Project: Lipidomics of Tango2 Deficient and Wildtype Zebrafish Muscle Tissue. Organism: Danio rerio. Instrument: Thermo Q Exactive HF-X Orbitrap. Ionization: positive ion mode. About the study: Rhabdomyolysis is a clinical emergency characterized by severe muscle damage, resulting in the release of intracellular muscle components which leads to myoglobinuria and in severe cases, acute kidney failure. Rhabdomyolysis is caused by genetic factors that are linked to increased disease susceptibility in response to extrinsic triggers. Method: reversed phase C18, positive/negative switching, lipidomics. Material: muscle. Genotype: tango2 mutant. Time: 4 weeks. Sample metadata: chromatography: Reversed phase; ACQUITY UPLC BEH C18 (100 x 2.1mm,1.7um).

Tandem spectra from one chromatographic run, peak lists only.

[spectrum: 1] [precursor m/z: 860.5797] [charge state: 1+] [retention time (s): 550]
mz|Abundance
184.0736|1.00
86.0971|0.08
END

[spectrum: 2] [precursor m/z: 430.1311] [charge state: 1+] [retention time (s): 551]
mz|Abundance
430.1316|0.05
97.0112|1.00
END

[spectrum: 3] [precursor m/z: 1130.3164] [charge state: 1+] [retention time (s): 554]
mz|Abundance
430.0907|0.11
429.0915|0.18
416.0404|0.10
415.0373|0.14
361.0263|0.23
360.0283|0.23
359.0288|0.76
357.0687|0.24
356.0697|0.26
355.0695|0.75
344.9769|0.12
301.0610|0.21
300.0628|0.28
299.0618|1.00
286.0099|0.10
285.0089|0.36
281.0512|0.17
241.0935|0.11
240.0961|0.24
239.0953|0.90
226.0432|0.15
225.0430|0.59
222.0856|0.11
221.0846|0.33
215.0355|0.65
167.0556|0.49
149.0451|0.38
91.0579|0.39
END

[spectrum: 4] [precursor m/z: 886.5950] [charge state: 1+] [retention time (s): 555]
mz|Abundance
184.0736|1.00
86.0971|0.08
END

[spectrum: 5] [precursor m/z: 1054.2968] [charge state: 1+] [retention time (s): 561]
mz|Abundance
701.5538|0.05
429.0898|0.15
418.9948|0.07
415.0382|0.22
400.9868|0.06
359.0287|0.69
355.0703|0.93
344.9781|0.16
341.0186|0.10
299.0620|1.00
285.0100|0.37
281.0513|0.18
266.9984|0.04
239.0954|0.70
227.0226|0.07
225.0432|0.50
221.0848|0.36
167.0558|0.40
149.0451|0.37
91.0582|0.27
73.0475|0.55
END

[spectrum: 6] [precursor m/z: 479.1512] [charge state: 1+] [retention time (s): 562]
mz|Abundance
479.1515|0.08
97.0112|1.00
END

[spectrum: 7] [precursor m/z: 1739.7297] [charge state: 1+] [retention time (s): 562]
mz|Abundance
1678.7144|0.63
1560.6135|0.07
1466.6056|0.20
1346.5916|0.09
1212.5020|0.11
1211.4869|0.06
958.3983|0.06
957.3926|0.07
712.2695|0.08
627.2725|0.06
550.2324|0.10
549.2293|0.21
374.1843|0.18
373.1803|0.63
345.1851|0.06
330.1936|0.20
329.1904|0.71
296.1363|0.16
295.1332|0.72
255.1019|0.19
252.1467|0.09
251.1435|0.49
239.1066|0.10
184.0733|0.08
146.9815|0.05
136.0839|0.08
135.0807|1.00
120.0895|0.13
END

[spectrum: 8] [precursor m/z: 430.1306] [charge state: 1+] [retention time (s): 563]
mz|Abundance
430.1317|0.06
97.0112|1.00
END

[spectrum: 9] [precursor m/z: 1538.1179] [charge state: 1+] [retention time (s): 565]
mz|Abundance
184.0736|1.00
END

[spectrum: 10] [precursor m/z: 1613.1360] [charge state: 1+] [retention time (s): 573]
mz|Abundance
185.0773|0.05
184.0737|1.00
125.0001|0.04
END

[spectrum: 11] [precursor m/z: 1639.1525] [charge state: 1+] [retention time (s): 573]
mz|Abundance
185.0772|0.06
184.0737|1.00
125.0002|0.04
END

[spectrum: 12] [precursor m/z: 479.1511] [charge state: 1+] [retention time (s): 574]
mz|Abundance
479.1523|0.08
97.0112|1.00
END

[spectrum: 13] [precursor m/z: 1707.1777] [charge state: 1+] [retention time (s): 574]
mz|Abundance
185.0771|0.05
184.0737|1.00
125.0002|0.04
END

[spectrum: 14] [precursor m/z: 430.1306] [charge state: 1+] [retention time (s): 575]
mz|Abundance
430.1312|0.06
97.0112|1.00
END

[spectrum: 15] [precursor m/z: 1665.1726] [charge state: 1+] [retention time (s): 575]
mz|Abundance
185.0771|0.05
184.0736|1.00
END

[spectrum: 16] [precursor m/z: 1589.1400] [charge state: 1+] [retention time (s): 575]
mz|Abundance
185.0772|0.06
184.0737|1.00
END

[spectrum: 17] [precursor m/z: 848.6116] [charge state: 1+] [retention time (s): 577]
mz|Abundance
571.5500|0.08
184.0736|1.00
86.0970|0.10
END

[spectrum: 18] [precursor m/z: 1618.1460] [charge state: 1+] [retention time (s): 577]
mz|Abundance
812.5786|0.56
753.5051|0.24
629.5126|1.00
628.5128|0.05
623.5041|0.28
556.3381|0.04
550.3303|0.06
497.2646|0.12
478.3295|0.05
425.2650|0.06
198.0894|0.11
185.0777|0.07
184.0736|0.46
END

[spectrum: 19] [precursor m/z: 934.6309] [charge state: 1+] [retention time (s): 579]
mz|Abundance
184.0736|1.00
86.0970|0.08
END

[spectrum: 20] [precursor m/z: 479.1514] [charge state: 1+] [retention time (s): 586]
mz|Abundance
479.1520|0.08
97.0112|1.00
END

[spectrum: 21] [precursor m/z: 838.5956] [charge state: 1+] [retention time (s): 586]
mz|Abundance
184.0736|1.00
86.0971|0.07
END

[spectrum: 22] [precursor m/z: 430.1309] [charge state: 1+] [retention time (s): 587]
mz|Abundance
430.1324|0.06
97.0112|1.00
END

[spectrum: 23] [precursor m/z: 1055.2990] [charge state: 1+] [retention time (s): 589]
mz|Abundance
430.0879|0.08
429.0867|0.12
418.9981|0.10
416.0357|0.16
415.0365|0.22
360.0293|0.26
359.0296|0.64
356.0714|0.39
355.0699|0.74
345.9789|0.12
344.9760|0.18
341.0192|0.10
300.0625|0.39
299.0620|1.00
286.0106|0.10
285.0098|0.40
282.0530|0.07
281.0517|0.17
240.0961|0.26
239.0954|0.82
226.0441|0.12
225.0436|0.52
222.0842|0.12
221.0849|0.36
167.0558|0.46
149.0451|0.40
91.0580|0.38
73.0475|0.80
END

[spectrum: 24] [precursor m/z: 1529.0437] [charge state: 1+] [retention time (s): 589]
mz|Abundance
624.5077|0.81
623.5043|1.00
313.2740|0.07
184.0735|0.13
131.0855|0.05
119.0858|0.06
117.0702|0.05
109.1018|0.04
END

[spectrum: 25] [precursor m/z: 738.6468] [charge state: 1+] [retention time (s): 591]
mz|Abundance
184.0736|1.00
86.0970|0.06
END

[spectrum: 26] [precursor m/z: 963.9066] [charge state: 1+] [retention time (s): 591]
mz|Abundance
645.6303|1.00
381.3845|0.88
364.3578|0.21
100.1126|0.29
END

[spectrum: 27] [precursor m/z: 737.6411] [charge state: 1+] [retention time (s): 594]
mz|Abundance
184.0736|1.00
86.0971|0.06
END

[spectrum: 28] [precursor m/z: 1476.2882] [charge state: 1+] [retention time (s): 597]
mz|Abundance
184.0736|1.00
END

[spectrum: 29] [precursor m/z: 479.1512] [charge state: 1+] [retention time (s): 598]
mz|Abundance
479.1520|0.07
97.0112|1.00
END

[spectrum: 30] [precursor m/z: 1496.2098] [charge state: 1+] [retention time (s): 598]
mz|Abundance
184.0737|1.00
END

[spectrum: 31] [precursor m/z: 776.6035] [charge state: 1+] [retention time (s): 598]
mz|Abundance
717.5296|0.48
593.5345|0.17
185.0764|0.06
184.0737|0.54
162.9559|1.00
86.0971|0.66
60.9220|0.07
END

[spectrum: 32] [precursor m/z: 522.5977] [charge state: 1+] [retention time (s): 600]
mz|Abundance
522.5980|1.00
298.3479|0.01
184.0735|0.01
104.1076|0.01
END

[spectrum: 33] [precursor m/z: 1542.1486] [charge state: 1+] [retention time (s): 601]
mz|Abundance
758.5685|0.04
184.0736|1.00
END

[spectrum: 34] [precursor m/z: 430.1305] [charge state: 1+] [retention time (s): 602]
mz|Abundance
430.1321|0.06
97.0112|1.00
END

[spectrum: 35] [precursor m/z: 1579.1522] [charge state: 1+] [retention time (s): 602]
mz|Abundance
185.0772|0.06
184.0736|1.00
END

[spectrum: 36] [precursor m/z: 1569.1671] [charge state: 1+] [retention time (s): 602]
mz|Abundance
185.0772|0.06
184.0737|1.00
END

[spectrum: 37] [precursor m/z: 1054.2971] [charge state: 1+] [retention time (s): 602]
mz|Abundance
703.6213|0.05
429.0907|0.13
418.9933|0.07
415.0364|0.18
359.0289|0.59
355.0699|0.81
344.9766|0.16
341.0189|0.09
299.0622|1.00
295.1031|0.04
285.0101|0.28
281.0510|0.17
239.0954|0.62
227.0226|0.05
225.0432|0.39
221.0847|0.26
167.0557|0.33
149.0451|0.32
91.0580|0.24
73.0475|0.45
END

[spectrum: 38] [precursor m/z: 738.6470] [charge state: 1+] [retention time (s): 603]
mz|Abundance
184.0736|1.00
86.0971|0.06
END

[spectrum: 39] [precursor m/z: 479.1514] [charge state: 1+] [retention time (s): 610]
mz|Abundance
479.1520|0.07
97.0112|1.00
END

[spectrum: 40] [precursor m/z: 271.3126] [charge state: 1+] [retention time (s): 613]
mz|Abundance
271.3127|1.00
215.2545|0.01
215.2320|0.01
96.0814|0.01
82.0658|0.04
END

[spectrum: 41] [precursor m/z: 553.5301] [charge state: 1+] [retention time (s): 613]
mz|Abundance
553.5305|1.00
215.3231|0.03
215.2996|0.02
215.2556|0.01
215.2160|0.01
END

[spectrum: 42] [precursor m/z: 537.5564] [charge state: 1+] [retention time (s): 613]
mz|Abundance
537.5568|1.00
519.5462|0.05
489.5348|0.04
END

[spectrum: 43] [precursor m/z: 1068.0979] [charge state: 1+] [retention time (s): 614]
mz|Abundance
537.5570|1.00
536.5540|0.05
END

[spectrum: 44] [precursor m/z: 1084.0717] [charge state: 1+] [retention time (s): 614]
mz|Abundance
553.5305|1.00
END

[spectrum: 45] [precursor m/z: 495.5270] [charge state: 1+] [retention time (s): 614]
mz|Abundance
495.5269|0.08
271.3128|1.00
END

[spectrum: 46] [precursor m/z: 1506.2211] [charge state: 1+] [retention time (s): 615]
mz|Abundance
753.6140|0.08
184.0737|1.00
END

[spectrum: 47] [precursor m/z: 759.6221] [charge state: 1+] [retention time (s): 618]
mz|Abundance
576.5572|0.08
570.5484|0.14
215.0952|0.05
185.0774|0.14
184.0737|1.00
86.0971|0.13
END

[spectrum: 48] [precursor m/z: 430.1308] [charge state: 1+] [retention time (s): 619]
mz|Abundance
430.1317|0.06
97.0112|1.00
END

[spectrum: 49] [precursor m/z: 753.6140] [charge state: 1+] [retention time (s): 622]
mz|Abundance
184.0736|1.00
86.0970|0.06
END

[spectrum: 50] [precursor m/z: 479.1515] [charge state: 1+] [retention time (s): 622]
mz|Abundance
479.1520|0.08
97.0112|1.00
END

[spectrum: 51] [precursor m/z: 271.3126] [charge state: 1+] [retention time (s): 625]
mz|Abundance
271.3128|1.00
96.0811|0.01
82.0658|0.04
END
